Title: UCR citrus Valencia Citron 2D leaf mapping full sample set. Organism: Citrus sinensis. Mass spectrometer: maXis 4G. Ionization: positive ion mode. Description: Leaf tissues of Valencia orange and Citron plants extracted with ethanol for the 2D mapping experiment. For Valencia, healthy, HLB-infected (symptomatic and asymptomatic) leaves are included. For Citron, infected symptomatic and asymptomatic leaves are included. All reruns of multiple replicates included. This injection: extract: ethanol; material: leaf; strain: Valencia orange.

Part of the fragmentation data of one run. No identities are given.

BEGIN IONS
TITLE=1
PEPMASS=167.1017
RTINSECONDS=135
84.960 13
125.980 5
143.998 16
146.022 4
149.958 5
162.002 7
165.060 6
167.102 100
END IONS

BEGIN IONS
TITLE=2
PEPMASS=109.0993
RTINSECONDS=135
86.004 6
87.001 29
90.947 4
96.008 14
98.929 3
99.012 7
109.100 100
END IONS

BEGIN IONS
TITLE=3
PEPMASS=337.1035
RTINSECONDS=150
166.998 7
177.053 6
179.196 9
205.044 9
219.058 8
229.067 10
230.929 6
233.005 12
237.101 8
256.925 9
277.150 8
296.135 5
298.832 5
309.111 11
310.856 17
310.900 7
312.028 7
321.970 7
331.211 5
337.104 100
END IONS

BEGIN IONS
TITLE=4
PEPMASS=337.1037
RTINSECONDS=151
105.031 7
142.934 11
149.052 15
173.069 9
200.006 9
202.990 8
207.059 9
222.871 9
229.922 15
236.872 12
261.947 12
264.995 12
277.011 10
309.119 11
313.026 11
315.977 6
319.073 12
323.872 12
333.149 11
335.140 8
337.099 100
END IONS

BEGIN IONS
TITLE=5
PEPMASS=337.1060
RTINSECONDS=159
123.111 8
147.979 7
170.994 10
171.138 5
196.023 9
210.085 12
214.960 7
249.998 7
257.936 7
267.939 5
270.922 10
275.981 6
282.968 9
287.097 9
289.989 7
296.951 13
304.937 7
314.018 6
314.969 10
317.126 10
317.212 6
317.302 7
318.274 6
319.222 4
323.212 6
326.141 6
337.103 100
END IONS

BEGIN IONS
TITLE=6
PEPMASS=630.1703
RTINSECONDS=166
85.026 34
129.051 34
147.065 27
149.055 11
153.014 57
177.053 31
179.024 11
182.998 10
221.085 10
230.015 10
237.022 12
241.041 11
281.064 22
299.022 10
303.086 100
304.086 13
307.993 15
331.070 10
331.098 11
341.019 23
344.017 15
345.098 16
359.048 27
362.024 10
377.052 22
395.061 17
419.057 23
431.131 33
449.156 12
465.144 14
476.113 83
477.118 36
481.151 10
499.970 9
503.087 25
630.172 36
END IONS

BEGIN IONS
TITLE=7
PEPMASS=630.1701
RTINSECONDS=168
85.026 13
103.035 8
110.967 7
119.047 8
129.052 10
137.057 10
147.062 13
153.016 30
163.037 7
165.020 11
173.994 7
177.053 21
219.027 8
225.073 7
245.034 7
252.046 10
257.022 8
261.047 9
262.054 7
303.084 100
305.081 9
331.098 18
341.038 7
344.023 7
351.985 7
377.051 23
382.041 9
449.154 14
465.134 33
475.963 7
476.107 40
477.118 18
479.135 7
483.113 11
557.149 8
630.169 23
END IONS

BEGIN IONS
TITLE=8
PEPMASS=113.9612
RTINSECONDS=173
89.943 11
90.946 42
97.062 10
100.943 18
113.961 100
END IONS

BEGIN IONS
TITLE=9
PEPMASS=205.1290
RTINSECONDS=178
96.041 11
119.067 17
166.094 11
174.963 12
178.120 27
187.999 8
190.950 5
194.984 10
200.946 14
205.129 100
END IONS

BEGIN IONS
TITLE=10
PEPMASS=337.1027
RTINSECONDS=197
161.980 8
174.962 10
193.048 15
207.970 12
208.949 13
210.955 9
223.938 12
225.074 16
236.034 9
240.863 6
267.000 9
278.991 5
295.029 11
300.150 7
313.192 10
317.061 7
317.186 18
318.069 10
331.724 13
335.183 9
337.102 100
END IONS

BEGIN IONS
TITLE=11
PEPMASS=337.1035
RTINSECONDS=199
115.072 15
125.029 8
195.912 8
217.000 8
218.903 10
219.016 7
232.059 9
244.843 5
245.033 8
254.955 10
267.966 13
273.001 6
293.113 13
309.991 12
310.852 5
312.852 13
333.026 10
334.872 7
335.185 9
337.099 100
END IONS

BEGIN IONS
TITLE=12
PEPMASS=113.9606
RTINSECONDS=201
89.958 7
90.941 24
100.941 17
113.961 100
END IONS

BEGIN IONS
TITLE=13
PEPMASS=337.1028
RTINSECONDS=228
171.009 11
172.942 7
177.054 6
216.129 9
220.909 7
231.034 9
240.915 9
250.057 5
251.978 8
259.171 6
273.904 8
288.996 7
290.888 7
293.990 5
309.767 16
313.199 6
314.031 10
318.886 8
319.980 13
330.936 6
331.073 9
337.104 100
END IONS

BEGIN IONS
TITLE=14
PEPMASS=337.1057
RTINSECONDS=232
157.075 7
157.132 5
157.988 9
159.077 6
175.097 15
175.874 7
194.906 8
210.961 8
218.858 7
229.080 12
237.982 9
251.932 11
263.131 8
283.937 8
301.084 8
305.793 9
312.917 10
319.842 12
324.079 8
328.924 5
335.178 4
337.103 100
END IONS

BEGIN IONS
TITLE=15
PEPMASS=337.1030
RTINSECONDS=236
98.981 7
149.960 5
151.967 6
160.001 6
177.167 7
180.069 10
214.905 5
218.947 7
233.023 7
234.929 9
237.112 7
252.061 9
252.917 9
259.052 5
262.019 10
284.100 10
289.041 5
291.899 9
301.133 4
306.037 5
308.056 11
312.132 10
323.078 7
335.167 10
337.103 100
END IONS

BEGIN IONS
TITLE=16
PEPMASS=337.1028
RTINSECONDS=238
136.912 5
143.070 11
161.045 9
169.028 6
172.979 5
177.097 8
181.971 6
202.942 8
205.011 7
212.946 6
213.000 8
214.017 6
215.076 7
227.922 7
235.933 9
249.004 6
252.113 9
254.994 9
262.829 10
267.074 9
271.087 8
272.976 6
283.087 7
303.905 7
307.240 6
308.868 8
316.060 6
317.969 7
321.112 8
324.085 14
335.154 6
337.102 100
END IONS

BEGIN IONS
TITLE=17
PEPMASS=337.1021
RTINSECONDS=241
155.088 6
179.047 7
184.016 8
194.967 8
209.026 5
240.927 7
256.032 13
269.110 5
269.881 5
287.054 6
290.991 7
293.152 7
298.078 8
309.889 9
310.984 8
318.876 8
330.972 8
335.077 6
337.104 100
END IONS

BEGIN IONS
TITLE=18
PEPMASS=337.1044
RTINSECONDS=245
89.937 8
105.033 15
115.954 9
152.943 9
162.997 7
163.031 7
164.947 7
177.046 9
178.998 8
208.968 9
228.930 9
245.938 10
256.943 6
269.329 5
269.884 5
272.959 7
277.097 5
278.981 10
289.086 12
297.968 7
303.048 7
308.211 9
310.989 16
314.893 5
316.908 14
320.002 8
334.917 8
337.105 100
END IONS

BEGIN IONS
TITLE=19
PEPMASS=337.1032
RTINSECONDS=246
80.949 7
174.983 9
175.930 7
180.924 6
192.996 8
193.123 5
194.938 10
201.006 5
202.117 8
206.141 11
207.148 10
208.044 13
218.001 13
224.873 8
235.050 6
236.099 8
272.930 8
278.887 9
285.990 7
290.844 11
291.152 8
295.031 6
313.961 6
332.027 9
337.103 100
END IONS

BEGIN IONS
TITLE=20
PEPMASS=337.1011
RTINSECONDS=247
97.989 13
176.971 4
210.987 6
215.001 10
216.055 7
235.042 8
235.967 7
242.052 10
252.003 6
256.949 8
259.897 10
286.932 6
290.912 7
308.862 10
311.182 9
313.125 6
332.217 5
335.183 5
337.102 100
END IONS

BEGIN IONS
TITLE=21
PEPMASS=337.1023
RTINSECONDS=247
94.073 9
128.978 7
233.067 5
241.006 9
250.934 11
254.006 8
259.871 9
270.927 13
278.028 12
288.931 13
304.067 11
315.177 7
337.102 100
END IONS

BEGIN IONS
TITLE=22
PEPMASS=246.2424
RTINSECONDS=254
95.084 6
116.981 4
133.096 5
160.988 11
162.003 5
169.972 5
171.985 6
176.027 7
193.053 5
194.980 4
201.991 5
203.996 4
204.966 5
205.001 5
207.046 3
220.023 5
230.840 3
232.905 3
235.039 7
237.045 5
237.106 4
246.244 100
END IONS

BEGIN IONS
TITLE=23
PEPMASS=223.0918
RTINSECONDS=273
95.083 8
97.025 9
130.025 11
158.990 5
164.074 10
174.989 11
176.988 7
177.016 14
189.934 10
200.972 14
205.116 8
209.041 9
214.865 8
217.852 11
218.019 9
223.090 100
END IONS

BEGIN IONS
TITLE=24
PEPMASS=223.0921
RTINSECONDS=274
107.034 10
121.090 11
126.036 9
133.969 11
136.905 11
146.993 9
153.952 11
167.006 7
174.007 8
176.993 7
177.030 8
180.075 14
195.100 8
196.981 10
199.991 14
207.027 10
208.921 9
221.153 7
223.088 100
END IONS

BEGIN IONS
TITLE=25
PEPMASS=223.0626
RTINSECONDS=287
144.979 26
158.008 21
191.002 16
200.982 29
207.021 24
209.012 100
210.003 47
END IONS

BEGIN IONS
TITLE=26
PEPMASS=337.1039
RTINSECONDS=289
117.056 8
125.035 5
128.949 6
130.926 7
144.992 7
170.025 8
197.149 12
201.027 7
223.160 8
258.930 7
261.075 8
262.942 11
267.993 6
271.900 6
274.887 7
291.078 7
293.038 8
294.727 6
296.987 4
312.988 14
316.916 5
321.066 9
328.373 13
330.938 9
337.105 100
END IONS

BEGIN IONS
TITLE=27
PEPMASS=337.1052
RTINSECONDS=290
191.059 9
196.960 9
198.002 9
215.022 5
224.985 7
236.979 12
257.959 7
262.932 11
267.917 7
272.998 9
276.046 7
278.122 6
280.035 5
286.912 8
291.047 8
292.948 9
296.042 8
296.782 6
298.008 5
298.991 15
299.906 5
300.917 11
301.117 4
302.939 6
306.857 12
313.079 9
335.212 6
337.103 100
END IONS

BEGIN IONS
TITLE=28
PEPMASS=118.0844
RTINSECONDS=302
77.997 7
84.958 6
87.001 16
97.999 8
98.013 10
103.022 12
105.031 7
106.892 4
112.987 5
118.085 100
END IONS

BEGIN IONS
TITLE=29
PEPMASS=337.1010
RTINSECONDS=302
124.989 7
134.924 10
165.891 5
193.076 12
194.932 6
203.999 10
211.132 12
217.940 9
235.966 8
244.962 9
258.890 11
264.089 12
272.887 7
294.916 7
314.934 8
337.101 100
END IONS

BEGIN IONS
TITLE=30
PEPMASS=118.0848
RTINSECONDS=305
76.928 20
91.999 16
112.948 11
118.084 100
END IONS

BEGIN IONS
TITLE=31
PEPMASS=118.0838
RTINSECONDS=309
116.965 11
118.084 100
END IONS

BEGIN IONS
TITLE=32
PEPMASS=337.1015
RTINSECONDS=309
85.102 9
147.985 8
173.133 8
201.921 7
202.096 12
204.996 7
215.055 9
245.071 9
248.140 7
252.947 11
255.874 8
259.915 8
262.900 8
264.021 12
264.130 5
283.082 9
288.986 7
289.964 12
292.191 7
292.950 7
293.928 8
298.072 12
310.960 8
313.853 8
315.025 12
316.797 9
331.815 10
334.352 14
337.101 100
END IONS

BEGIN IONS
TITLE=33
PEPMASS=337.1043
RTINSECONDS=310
99.985 4
158.985 9
159.021 12
177.985 12
194.963 13
215.968 9
218.888 6
221.067 6
224.910 7
228.054 10
238.021 6
239.973 10
242.013 9
259.089 7
260.081 11
262.915 7
268.963 9
269.236 7
272.997 5
278.959 7
279.022 9
280.888 7
285.009 5
288.029 7
308.084 7
310.104 9
311.143 6
313.103 5
313.954 5
314.121 6
314.922 4
318.917 4
319.188 7
320.811 6
333.946 8
337.103 100
END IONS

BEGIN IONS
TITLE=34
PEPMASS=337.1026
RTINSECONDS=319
84.956 10
102.097 7
161.002 6
177.056 5
184.869 5
205.015 8
215.996 6
222.904 8
227.892 7
230.098 8
251.070 6
272.801 5
275.135 5
276.983 6
277.214 5
283.042 5
288.916 8
294.098 6
297.304 7
298.072 7
302.081 5
305.867 11
308.063 5
308.896 8
313.064 15
313.975 9
317.947 6
317.976 6
318.848 8
320.955 12
322.905 6
325.970 5
327.141 8
327.917 10
331.222 11
337.105 100
END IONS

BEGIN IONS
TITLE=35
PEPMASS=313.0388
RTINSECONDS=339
149.056 12
160.964 10
170.033 12
172.035 10
174.959 12
176.953 12
179.008 11
179.089 14
183.030 14
189.967 14
190.032 12
212.949 40
213.058 14
214.921 9
216.977 8
230.947 13
230.974 8
232.952 17
242.967 13
247.084 12
250.841 9
255.053 10
256.961 10
257.979 9
262.152 14
268.919 13
269.072 9
274.070 15
279.321 18
289.127 10
291.009 14
295.029 18
296.040 10
297.017 10
307.190 9
313.042 100
END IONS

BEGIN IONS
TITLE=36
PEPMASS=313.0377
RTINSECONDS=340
115.998 9
149.061 8
158.981 8
161.128 8
163.021 8
167.083 9
167.993 10
170.941 9
171.000 7
176.013 9
184.954 9
187.991 9
188.040 12
189.006 7
193.945 15
198.012 10
204.988 11
209.045 10
209.908 10
210.987 7
214.048 10
214.942 17
214.965 9
229.935 9
230.960 21
253.985 8
260.007 8
268.152 9
269.987 10
277.018 9
288.922 8
290.346 8
295.034 34
299.925 8
303.918 10
313.040 100
END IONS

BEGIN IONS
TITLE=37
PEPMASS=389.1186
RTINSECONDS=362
120.984 2
157.080 3
163.025 2
169.011 2
197.001 4
208.001 4
216.004 3
255.762 3
257.969 2
277.879 2
291.352 2
298.039 3
307.039 3
313.071 8
317.081 3
320.957 2
327.088 3
328.103 4
329.193 2
331.706 2
334.790 2
339.385 4
341.065 9
343.045 4
343.397 3
354.924 3
356.079 6
359.071 28
360.082 10
369.327 2
370.396 3
374.102 9
384.954 3
387.112 3
387.189 4
389.119 100
END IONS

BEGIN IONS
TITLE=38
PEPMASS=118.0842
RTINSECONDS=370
76.929 6
106.497 11
118.083 100
END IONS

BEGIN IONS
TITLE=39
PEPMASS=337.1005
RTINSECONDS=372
119.079 10
145.025 6
151.979 8
164.921 7
180.925 10
190.041 8
215.060 7
233.070 7
244.001 6
249.061 6
250.885 7
257.221 6
268.172 6
274.910 6
276.936 16
281.915 11
289.176 9
290.187 12
296.899 5
302.935 10
305.156 7
319.968 6
320.834 6
326.301 7
328.949 13
332.144 10
333.175 7
337.097 100
END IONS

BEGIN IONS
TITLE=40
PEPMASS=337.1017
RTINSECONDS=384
85.962 9
125.016 9
145.024 14
177.962 18
193.059 6
193.076 6
200.935 8
210.919 8
221.929 15
239.177 8
245.149 8
250.975 11
259.833 7
261.033 7
271.000 20
276.984 14
283.900 10
289.901 19
298.830 9
306.918 17
313.234 7
314.068 7
316.970 5
319.198 6
319.285 11
333.927 12
335.193 7
337.102 100
END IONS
